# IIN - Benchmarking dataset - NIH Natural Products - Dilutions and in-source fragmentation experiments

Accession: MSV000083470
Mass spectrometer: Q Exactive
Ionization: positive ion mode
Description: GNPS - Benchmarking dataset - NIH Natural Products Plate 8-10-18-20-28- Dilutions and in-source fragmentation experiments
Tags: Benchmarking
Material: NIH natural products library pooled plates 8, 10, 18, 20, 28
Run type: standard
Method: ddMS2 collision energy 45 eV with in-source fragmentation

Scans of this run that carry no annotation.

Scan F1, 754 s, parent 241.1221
strong (>30%): 213.091 223.075 226.062
medium (5-30%): 178.078 179.086 185.096 195.080 198.067 241.121
weak (<5%): 226.096

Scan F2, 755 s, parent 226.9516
strong (>30%): 90.977
medium (5-30%): 158.964 199.071
weak (<5%): 198.065 199.111 212.083

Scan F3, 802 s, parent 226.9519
strong (>30%): 90.977
medium (5-30%): 128.062 143.086 158.964 171.080 199.039 199.075
weak (<5%): 153.070

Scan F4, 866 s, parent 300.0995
strong (>30%): 285.076 300.099
medium (5-30%): 199.074 227.070 242.094 269.081

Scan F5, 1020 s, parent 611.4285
strong (>30%): 299.198 335.219
medium (5-30%): 138.939 169.984 202.240 314.741 317.208 521.284 606.850 611.425

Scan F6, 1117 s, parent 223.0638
strong (>30%): 55.922 99.263 173.405 181.186 223.064

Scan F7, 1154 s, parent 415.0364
strong (>30%): 73.047 91.057 344.976
medium (5-30%): 415.037
weak (<5%): 75.026 79.022 91.870 93.036 114.074 140.963

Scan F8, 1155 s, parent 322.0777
strong (>30%): 299.062
medium (5-30%): 281.051 283.031
weak (<5%): 266.999
